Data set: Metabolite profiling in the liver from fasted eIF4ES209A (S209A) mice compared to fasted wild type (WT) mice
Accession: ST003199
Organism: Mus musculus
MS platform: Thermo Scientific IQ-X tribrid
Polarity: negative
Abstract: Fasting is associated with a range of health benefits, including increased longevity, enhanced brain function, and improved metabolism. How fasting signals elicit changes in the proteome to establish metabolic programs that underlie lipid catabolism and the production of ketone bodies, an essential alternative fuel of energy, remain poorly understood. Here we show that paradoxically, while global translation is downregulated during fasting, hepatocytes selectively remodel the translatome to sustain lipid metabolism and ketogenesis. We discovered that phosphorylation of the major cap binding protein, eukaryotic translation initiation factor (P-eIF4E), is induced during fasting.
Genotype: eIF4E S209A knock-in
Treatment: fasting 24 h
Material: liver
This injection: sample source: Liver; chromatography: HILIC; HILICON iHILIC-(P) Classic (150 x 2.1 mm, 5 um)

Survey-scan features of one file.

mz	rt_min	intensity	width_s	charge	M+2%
296.617	2.86	1.2e6	17	2	-
130.051	2.97	4.2e5	23	1	-
131.071	2.97	3.4e5	14	1	-
73.029	2.99	7.8e5	11	1	-
132.012	3.05	2.4e6	12	1	4
166.054	3.07	1.3e6	37	1	5
129.019	3.07	6.5e5	12	1	-
188.093	3.10	1.0e6	12	1	-
227.067	3.10	4.0e5	9	1	8
215.104	3.10	2.8e5	14	1	-
111.020	3.15	9.5e5	9	1	-
187.109	3.15	4.4e5	12	1	-
166.018	3.17	9.6e6	12	1	5
126.905	3.20	4.3e5	7	-	-
115.004	3.20	3.2e5	7	-	-
218.103	3.25	1.7e6	18	1	1
103.040	3.30	2.3e7	12	1	1
89.024	3.35	2.6e5	6	-	-
103.043	3.37	4.7e5	9	1	40
103.040	3.42	1.2e7	6	1	-
103.040	3.57	8.0e6	7	-	-
90.028	3.57	1.0e6	7	-	-
178.018	3.57	4.2e5	24	1	4
89.024	3.69	4.7e7	13	1	1
187.042	3.69	6.2e5	16	1	2
90.028	3.72	1.9e6	13	-	-
89.024	3.74	2.9e7	12	1	1
221.012	3.74	3.8e5	13	1	4
197.032	3.77	2.5e6	7	1	-
356.121	3.77	3.9e5	9	1	-
160.062	3.77	2.6e5	7	1	-
134.047	3.84	2.0e7	10	1	-
309.096	3.84	2.2e6	10	1	1
533.187	3.84	1.6e6	7	1	4
135.051	3.84	1.1e6	10	1	-
266.090	3.84	7.8e5	9	1	1
135.044	3.84	3.4e5	10	1	-
302.066	3.84	3.2e5	9	1	35
103.040	3.86	3.2e6	10	1	1
73.030	3.86	3.8e5	7	-	-
89.025	3.91	4.5e6	6	-	-
199.038	3.94	4.2e5	9	1	-
152.002	3.96	4.6e6	11	1	4
119.035	3.99	1.5e6	11	1	-
112.052	4.01	3.5e5	11	1	-
160.062	4.07	1.4e6	5	1	2
107.061	4.07	3.3e5	11	-	-
89.025	4.09	5.5e6	6	-	-
215.129	4.09	1.1e6	11	1	-
71.014	4.09	2.7e5	9	1	-
91.040	4.12	1.1e6	11	1	2
166.055	4.12	9.8e5	18	1	4
196.135	4.12	5.3e5	9	1	-
91.022	4.12	4.0e5	35	-	-
274.112	4.14	2.5e6	9	1	4
326.125	4.14	4.6e5	11	1	2
122.976	4.14	2.9e5	21	-	-
243.062	4.24	9.6e6	11	1	1
487.132	4.24	7.2e5	11	1	3
279.039	4.24	5.2e5	11	1	33
200.057	4.24	3.5e5	11	1	-
111.020	4.27	6.8e6	11	1	1
116.035	4.27	1.8e6	11	1	-
74.025	4.27	5.1e5	9	1	-
166.018	4.27	4.7e5	9	-	-
514.285	4.27	4.4e5	8	1	-
155.010	4.29	4.9e5	8	1	-
292.140	4.29	3.5e5	11	1	-
129.019	4.32	2.2e6	11	1	1
191.020	4.32	2.2e6	11	1	1
89.025	4.34	1.9e6	8	-	-
103.015	4.34	6.1e5	8	1	2
369.061	4.37	5.0e5	11	1	3
94.981	4.37	2.8e5	60	-	-
124.991	4.42	8.2e6	14	1	5
135.031	4.44	2.3e6	9	1	-
164.072	4.47	4.4e6	9	1	-
89.024	4.52	1.2e6	6	-	-
128.035	4.55	8.3e6	11	1	1
129.039	4.55	4.8e5	11	1	-
144.030	4.55	2.8e5	8	1	-
193.072	4.57	2.1e6	9	1	1
349.162	4.60	4.9e5	9	1	2
220.029	4.60	3.5e5	9	1	-
254.698	4.62	3.5e5	20	3	-
119.035	4.65	4.6e5	9	1	-
360.072	4.65	3.0e5	9	1	-
217.083	4.67	8.9e5	9	1	1
196.073	4.67	6.9e5	9	1	1
189.041	4.73	1.2e6	10	1	1
146.046	4.75	1.0e6	8	1	1
231.099	4.78	3.3e5	11	1	-
187.072	4.88	7.9e6	11	1	1
169.062	4.88	3.0e5	9	1	-
357.089	4.91	1.5e6	12	1	4
89.025	4.94	1.2e6	8	-	-
80.917	4.94	2.8e5	5	-	-
266.999	4.96	3.1e5	8	1	96
130.087	4.99	1.1e7	9	1	-
78.919	4.99	9.5e5	6	-	-
222.765	4.99	2.6e5	6	-	-
185.022	5.04	2.4e6	11	1	1
80.917	5.04	7.4e5	6	-	-
155.046	5.11	3.1e6	9	1	-
116.072	5.11	1.9e6	9	1	-
178.072	5.11	8.5e5	9	1	1
267.074	5.16	7.5e6	9	1	1
135.031	5.16	2.6e5	9	1	18
130.087	5.21	5.5e6	11	1	-
342.568	5.21	1.1e6	8	2	-
686.142	5.24	2.0e6	9	1	8
408.091	5.26	3.2e5	9	1	7
151.026	5.29	6.0e6	11	1	-
216.099	5.31	4.7e5	12	1	8
148.044	5.34	7.4e5	9	-	-
163.061	5.39	1.7e6	8	1	1
152.996	5.39	3.3e5	17	1	-
204.087	5.47	3.1e5	12	1	-
89.025	5.52	9.9e5	6	-	-
173.057	5.52	9.9e5	9	1	2
203.083	5.55	1.6e6	9	-	-
177.041	5.57	3.5e5	9	1	3
495.119	5.60	3.4e5	9	1	4
348.087	5.60	2.9e5	12	1	3
175.073	5.60	2.9e5	11	1	-
179.056	5.70	3.4e6	8	1	1
134.895	5.70	6.0e5	32	-	-
362.103	5.70	5.4e5	9	1	4
243.062	5.70	3.5e5	11	1	4
102.056	5.70	3.5e5	8	1	-
187.098	5.73	3.6e6	8	1	1
93.045	5.73	3.8e5	6	-	-
149.046	5.73	3.4e5	8	1	-
96.970	5.75	1.6e6	6	-	-
216.099	5.75	1.6e6	9	1	1
256.060	5.75	7.5e5	17	1	33
173.009	5.83	5.1e6	9	1	1
135.030	5.83	3.4e6	8	1	1
167.013	5.83	6.5e5	6	1	4
142.999	5.83	5.3e5	16	1	-
147.030	5.83	4.3e5	53	1	-
312.999	5.83	4.2e5	9	1	13
298.060	5.83	4.1e5	12	1	5
246.057	5.83	3.8e5	21	1	35
145.014	5.83	2.7e5	16	1	-
322.046	5.85	1.7e6	9	1	4
279.041	5.85	1.0e6	9	1	5
98.967	5.85	7.1e5	12	-	-
99.009	5.85	7.0e5	19	1	-
163.025	5.85	3.2e5	7	1	-
220.083	5.88	1.9e6	9	1	1
208.986	5.88	6.2e5	21	1	34
131.046	5.90	1.1e6	7	1	-
88.040	5.90	1.1e6	7	1	-
248.114	5.93	1.4e7	7	1	1
284.091	5.93	3.5e6	7	1	33
226.996	5.93	3.1e6	21	1	33
96.970	5.93	2.3e6	15	1	39
187.038	5.93	7.6e5	7	1	32
110.976	5.93	5.9e5	6	-	-
80.965	5.93	5.8e5	6	-	-
217.108	5.93	5.5e5	7	1	-
128.035	5.93	4.1e5	20	1	-
234.098	5.93	3.7e5	7	1	-
111.009	5.93	3.1e5	23	-	-
351.141	5.93	2.6e5	9	1	-
116.072	5.95	2.8e6	10	1	-
129.019	5.95	1.6e6	24	1	1
191.020	5.95	9.1e5	50	1	-
132.868	5.98	5.7e5	29	-	-
134.865	5.98	5.0e5	29	-	-
151.061	5.98	2.6e5	9	1	-
89.024	6.00	1.3e6	17	-	-
283.069	6.03	1.7e6	9	1	1
165.041	6.03	1.1e6	9	1	1
166.054	6.05	5.2e5	58	1	-
135.030	6.13	5.3e6	9	1	1
114.056	6.13	3.1e6	11	1	-
282.084	6.21	1.4e6	9	1	3
134.895	6.21	3.5e5	6	-	-
91.022	6.23	2.7e5	38	-	-
94.981	6.23	2.7e5	59	-	-
167.021	6.28	5.7e6	9	1	1
335.050	6.28	8.8e5	9	1	2
180.067	6.34	2.3e6	9	1	-
145.051	6.34	6.8e5	9	1	-
288.146	6.36	7.3e5	9	1	1
784.150	6.39	2.8e6	9	1	8
391.572	6.39	1.1e6	9	2	-
330.131	6.39	6.8e5	8	1	2
157.037	6.41	2.2e6	11	1	1
348.087	6.41	1.5e6	9	1	4
305.045	6.41	4.2e5	12	1	4
245.043	6.44	3.6e6	8	1	2
179.056	6.46	2.4e5	9	-	-
173.082	6.49	6.3e5	9	1	-
203.104	6.51	2.6e5	9	1	-
101.024	6.54	2.1e6	9	1	1
222.098	6.54	7.8e5	9	1	-
262.130	6.54	3.6e5	8	1	-
